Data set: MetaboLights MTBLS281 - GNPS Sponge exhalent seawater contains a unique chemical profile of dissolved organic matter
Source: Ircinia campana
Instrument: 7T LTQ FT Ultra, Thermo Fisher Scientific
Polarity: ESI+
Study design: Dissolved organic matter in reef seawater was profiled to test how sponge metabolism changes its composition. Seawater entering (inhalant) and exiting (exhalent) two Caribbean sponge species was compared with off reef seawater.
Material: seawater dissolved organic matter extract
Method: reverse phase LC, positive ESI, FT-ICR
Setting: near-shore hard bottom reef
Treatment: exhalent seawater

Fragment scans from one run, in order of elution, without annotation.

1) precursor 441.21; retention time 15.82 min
- Major (>25%): 423.155, 295.158, 241.035
- Minor (<25%): 424.046, 422.166, 405.091, 395.055, 377.104, 369.150, 313.174, 296.119, 242.158, 222.977, 205.097

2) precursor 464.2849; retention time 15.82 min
- Major (>25%): 401.181
- Minor (<25%): 447.027, 446.154, 445.128, 429.003, 428.103, 418.986, 401.696, 273.153, 201.013

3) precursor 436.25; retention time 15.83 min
- Major (>25%): 418.978, 418.216, 401.167
- Minor (<25%): 417.171, 408.174, 400.097, 392.891, 392.083, 390.991, 390.113, 373.232, 372.194, 309.277, 308.112

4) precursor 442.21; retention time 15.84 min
- Major (>25%): 295.100, 241.102
- Minor (<25%): 425.102, 424.200, 423.141, 397.059, 369.255, 314.012, 313.123, 296.176, 272.982, 242.115, 223.065, 205.027

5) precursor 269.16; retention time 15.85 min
- Major (>25%): 251.034
- Minor (<25%): 241.238, 232.996, 227.157, 225.031, 223.141, 219.178, 209.108, 200.998, 197.078, 179.132, 175.110, 123.117, 121.105

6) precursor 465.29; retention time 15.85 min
- Major (>25%): 402.140, 401.142
- Minor (<25%): 447.113, 446.437, 429.242, 421.247, 419.989, 419.092, 411.172, 405.217, 274.126, 273.134, 202.188, 201.052

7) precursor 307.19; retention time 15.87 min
- Major (>25%): 289.090
- Minor (<25%): 290.236, 275.134, 271.206, 265.118, 263.326, 261.147, 251.074, 247.206, 246.310, 245.171, 243.057, 233.068, 219.059

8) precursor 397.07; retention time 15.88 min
- Major (>25%): 379.013
- Minor (<25%): 378.222, 361.089, 355.249, 353.171, 352.160, 351.141, 337.065, 333.137, 317.129, 309.211, 269.177, 252.155, 251.137

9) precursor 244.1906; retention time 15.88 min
- Major (>25%): 227.101
- Minor (<25%): 228.182, 217.128, 204.042, 203.133, 202.115, 201.027, 199.055, 189.132, 187.056, 185.101, 175.038, 171.116, 161.074

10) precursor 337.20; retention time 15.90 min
- Major (>25%): 319.138, 235.070
- Minor (<25%): 305.056, 301.099, 295.193, 291.217, 277.009, 273.217, 263.156, 249.090, 221.070, 207.141, 189.204, 151.045

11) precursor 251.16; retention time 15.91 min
- Major (>25%): 233.101
- Minor (<25%): 232.269, 223.193, 215.030, 209.078, 205.069, 203.260, 201.116, 194.944, 191.164, 189.181, 177.151, 164.954, 160.920

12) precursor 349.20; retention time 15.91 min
- Major (>25%): 331.073
- Minor (<25%): 332.033, 321.114, 313.043, 305.264, 303.106, 291.208, 289.196, 285.188, 271.240, 269.050, 251.264, 233.006, 220.821

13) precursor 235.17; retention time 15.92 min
- Major (>25%): 217.073, 179.033, 148.999
- Minor (<25%): 207.032, 193.180, 189.098, 177.124, 175.023, 173.061, 163.025, 147.036, 127.073, 125.028, 108.966

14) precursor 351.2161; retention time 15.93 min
- Major (>25%): 332.991
- Minor (<25%): 333.884, 323.188, 315.056, 307.087, 306.104, 305.092, 297.076, 291.156, 289.079, 287.263, 269.209, 251.159, 223.075

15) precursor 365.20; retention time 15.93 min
- Major (>25%): 347.045
- Minor (<25%): 346.193, 337.133, 333.019, 329.107, 321.186, 320.235, 319.050, 311.069, 305.141, 303.229, 301.149, 285.038, 237.063

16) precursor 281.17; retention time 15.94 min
- Major (>25%): 263.087
- Minor (<25%): 264.052, 253.117, 245.095, 239.012, 237.067, 236.080, 235.114, 225.079, 223.103, 221.002, 219.264, 217.200, 208.914

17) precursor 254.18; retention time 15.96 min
- Major (>25%): 236.074
- Minor (<25%): 237.028, 226.122, 218.210, 212.135, 208.097, 180.071, 175.890, 164.164, 163.107, 162.048, 149.022, 101.970, 88.100

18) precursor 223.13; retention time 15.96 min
- Major (>25%): 205.032, 163.060
- Minor (<25%): 206.074, 195.065, 187.095, 181.036, 180.074, 179.037, 177.025, 166.990, 165.096, 153.113, 151.021, 149.010

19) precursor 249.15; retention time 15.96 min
- Major (>25%): 231.068
- Minor (<25%): 234.134, 232.031, 221.164, 213.131, 207.195, 205.173, 203.016, 193.154, 189.022, 177.090, 175.119, 173.185, 163.200

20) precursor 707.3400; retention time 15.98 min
- Major (>25%): 707.331, 689.118, 547.305
- Minor (<25%): 690.268, 679.120, 672.092, 671.166, 657.255, 653.043, 645.451, 643.074, 548.368, 487.130, 435.124

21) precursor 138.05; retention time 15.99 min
- Major (>25%): 120.007, 110.101, 95.978
- Minor (<25%): 126.038, 120.953, 110.985, 107.871, 94.872, 93.030, 81.879, 66.969, 55.953

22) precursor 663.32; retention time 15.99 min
- Major (>25%): 645.171
- Minor (<25%): 648.185, 646.194, 644.534, 627.983, 627.109, 620.419, 619.215, 609.200, 600.028, 598.789, 503.410, 473.024, 389.162

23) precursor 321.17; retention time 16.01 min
- Major (>25%): 303.105
- Minor (<25%): 293.038, 285.059, 279.052, 276.049, 275.080, 263.032, 260.941, 259.289, 257.081, 247.035, 243.267, 229.144, 205.204

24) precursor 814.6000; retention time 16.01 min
- Major (>25%): 796.425, 795.821
- Minor (<25%): 805.477, 778.934, 778.292, 769.987, 735.100, 686.186, 670.307, 662.034, 621.870, 546.164, 543.330, 542.201

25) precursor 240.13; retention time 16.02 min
- Major (>25%): 222.053, 163.974, 163.059
- Minor (<25%): 226.101, 223.101, 219.050, 211.971, 208.150, 198.007, 194.077, 180.203, 166.033, 127.990, 116.891

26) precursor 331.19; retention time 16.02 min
- Major (>25%): 313.143
- Minor (<25%): 303.137, 295.070, 289.120, 287.099, 286.155, 285.088, 271.130, 269.075, 267.203, 257.022, 253.052, 225.080, 203.017

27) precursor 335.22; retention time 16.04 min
- Major (>25%): 317.096
- Minor (<25%): 299.049, 289.072, 281.246, 277.103, 275.204, 273.293, 271.301, 257.167, 253.179, 223.076, 189.161, 171.019, 135.136

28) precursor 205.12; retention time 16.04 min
- Major (>25%): 187.029, 163.052, 145.076
- Minor (<25%): 177.030, 161.175, 159.069, 149.055, 147.112, 134.961, 126.981, 108.910, 107.107, 94.974, 86.992

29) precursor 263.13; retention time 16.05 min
- Major (>25%): 245.153
- Minor (<25%): 246.109, 244.142, 235.119, 227.050, 221.105, 217.099, 207.034, 203.176, 200.994, 199.137, 189.020, 179.099, 148.968

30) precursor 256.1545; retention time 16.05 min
- Major (>25%): 239.067, 238.096
- Minor (<25%): 229.130, 228.131, 227.154, 220.087, 214.204, 212.159, 211.179, 210.159, 197.171, 193.918, 186.225, 181.153

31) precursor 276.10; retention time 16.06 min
- Major (>25%): 258.062
- Minor (<25%): 259.142, 257.100, 247.992, 244.159, 240.172, 234.047, 233.103, 232.220, 230.162, 229.192, 202.114, 201.121, 138.098

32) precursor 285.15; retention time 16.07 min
- Major (>25%): 267.100, 196.973
- Minor (<25%): 249.160, 241.087, 239.090, 233.187, 225.174, 223.207, 219.153, 215.089, 211.148, 207.112, 205.162, 189.064

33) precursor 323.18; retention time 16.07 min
- Major (>25%): 305.063
- Minor (<25%): 295.188, 291.221, 287.116, 281.245, 279.117, 278.157, 277.094, 263.167, 261.187, 259.106, 249.111, 245.102, 236.962

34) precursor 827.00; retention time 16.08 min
- Major (>25%): 809.274, 808.163, 772.075, 763.833
- Minor (<25%): 795.105, 791.302, 790.196, 784.955, 782.284, 780.307, 759.276, 636.394, 608.686, 515.317

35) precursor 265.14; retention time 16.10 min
- Major (>25%): 247.117, 219.188
- Minor (<25%): 248.023, 236.997, 229.056, 223.166, 221.191, 209.153, 205.076, 201.033, 191.049, 188.890, 181.040, 177.093

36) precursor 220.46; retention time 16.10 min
- Major (>25%): 204.050, 203.005, 202.054, 193.215, 178.991, 178.163, 176.201
- Minor (<25%): 206.117, 192.220, 177.045, 175.175, 174.102, 162.075, 159.987

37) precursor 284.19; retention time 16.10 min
- Major (>25%): 267.078, 266.114, 239.059
- Minor (<25%): 257.236, 256.184, 248.095, 241.978, 240.205, 238.193, 226.172, 224.094, 223.051, 201.251, 108.107

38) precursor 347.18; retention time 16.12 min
- Major (>25%): 329.062
- Minor (<25%): 330.034, 328.239, 319.069, 315.130, 311.169, 303.067, 301.125, 293.202, 287.290, 285.088, 283.132, 219.120, 174.062

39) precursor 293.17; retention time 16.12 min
- Major (>25%): 275.070
- Minor (<25%): 276.050, 265.233, 261.201, 257.201, 251.135, 249.084, 248.103, 247.092, 237.011, 233.072, 220.156, 219.094, 211.010

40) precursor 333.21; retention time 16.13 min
- Major (>25%): 315.085, 297.064
- Minor (<25%): 291.137, 289.183, 287.093, 273.121, 271.182, 269.244, 259.170, 256.955, 255.102, 241.191, 227.163, 215.003

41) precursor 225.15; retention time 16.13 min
- Major (>25%): 207.028
- Minor (<25%): 210.133, 207.913, 197.079, 193.070, 189.176, 183.066, 179.065, 169.061, 165.982, 165.125, 151.121, 122.973, 94.976

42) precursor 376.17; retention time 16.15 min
- Major (>25%): 358.113, 312.172
- Minor (<25%): 359.018, 357.178, 344.113, 340.172, 339.136, 331.168, 330.216, 329.243, 313.041, 258.235, 254.756, 121.906

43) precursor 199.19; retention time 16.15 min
- Major (>25%): 199.189, 181.002, 170.993
- Minor (<25%): 157.990, 157.124, 153.018, 149.050, 143.041, 138.989, 120.979, 106.980, 98.071, 83.011, 78.927

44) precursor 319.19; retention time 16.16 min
- Major (>25%): 301.119
- Minor (<25%): 302.159, 291.254, 287.221, 283.100, 277.165, 275.053, 273.146, 260.949, 259.030, 257.182, 255.113, 245.103, 217.107

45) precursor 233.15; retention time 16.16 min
- Major (>25%): 215.060, 205.139, 191.011
- Minor (<25%): 197.190, 189.046, 187.098, 176.965, 175.082, 173.086, 171.169, 163.106, 161.138, 159.074, 145.066

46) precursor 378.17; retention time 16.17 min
- Major (>25%): 360.096, 359.160, 314.139, 313.144
- Minor (<25%): 361.097, 343.132, 342.192, 341.131, 333.032, 332.175, 317.283, 315.237, 312.186, 122.004

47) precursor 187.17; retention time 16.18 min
- Major (>25%): 169.025, 151.079
- Minor (<25%): 170.194, 159.091, 154.995, 145.894, 145.093, 143.017, 124.971, 94.955, 87.999, 86.920, 83.060, 81.072

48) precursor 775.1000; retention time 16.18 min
- Major (>25%): 757.253, 756.348, 739.369
- Minor (<25%): 742.931, 737.329, 730.143, 721.071, 711.472, 693.273, 673.353, 626.278, 577.055, 525.377, 398.114

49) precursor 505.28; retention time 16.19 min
- Major (>25%): 505.273, 487.112
- Minor (<25%): 488.116, 469.103, 461.190, 459.060, 450.932, 447.273, 443.350, 441.348, 427.335, 418.738, 417.321, 377.205

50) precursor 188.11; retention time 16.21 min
- Major (>25%): 169.941, 145.927, 113.970, 88.988, 71.946
- Minor (<25%): 160.043, 152.101, 141.998, 132.000, 128.023, 125.904, 103.974, 101.950, 54.969

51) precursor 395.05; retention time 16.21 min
- Major (>25%): 377.074, 376.164
- Minor (<25%): 378.032, 367.146, 365.200, 359.050, 350.145, 349.219, 337.051, 335.114, 331.219, 267.109, 249.883, 249.031

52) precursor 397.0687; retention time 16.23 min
- Major (>25%): 379.061
- Minor (<25%): 368.995, 361.111, 351.199, 333.210, 329.032, 315.240, 269.997, 253.159, 252.007, 251.022, 235.130, 201.107, 189.079

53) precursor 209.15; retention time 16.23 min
- Major (>25%): 191.049
- Minor (<25%): 192.070, 181.041, 173.126, 167.038, 163.124, 153.141, 151.105, 149.078, 132.952, 125.052, 121.051, 112.993, 95.016

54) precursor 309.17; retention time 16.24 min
- Major (>25%): 291.120
- Minor (<25%): 292.055, 290.098, 281.076, 277.174, 273.128, 272.200, 265.247, 263.099, 253.056, 251.058, 249.132, 247.064, 229.200

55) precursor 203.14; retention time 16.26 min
- Major (>25%): 185.005, 145.064
- Minor (<25%): 175.098, 167.159, 163.081, 160.999, 159.128, 157.059, 147.122, 143.025, 133.060, 118.993, 104.903, 92.960

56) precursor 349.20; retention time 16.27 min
- Major (>25%): 331.132
- Minor (<25%): 332.129, 321.292, 317.047, 313.082, 304.981, 304.070, 303.046, 289.189, 287.164, 285.271, 274.921, 221.113, 203.046

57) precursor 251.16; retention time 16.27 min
- Major (>25%): 233.001, 205.128
- Minor (<25%): 233.969, 215.157, 209.168, 207.178, 206.086, 201.055, 193.135, 191.113, 189.173, 187.177, 177.018, 173.166

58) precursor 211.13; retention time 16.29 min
- Major (>25%): 193.013, 175.066
- Minor (<25%): 194.032, 183.112, 169.081, 165.088, 155.016, 152.043, 151.159, 147.084, 137.131, 133.082, 100.935, 98.886

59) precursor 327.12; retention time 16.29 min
- Major (>25%): 309.134, 281.077
- Minor (<25%): 299.160, 291.278, 285.192, 267.028, 263.076, 253.149, 249.092, 247.043, 237.158, 235.143, 223.020, 221.088

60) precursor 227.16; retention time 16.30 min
- Major (>25%): 209.082
- Minor (<25%): 212.106, 210.083, 199.077, 195.211, 191.177, 185.193, 181.172, 171.089, 167.944, 158.862, 157.037, 149.127, 125.109
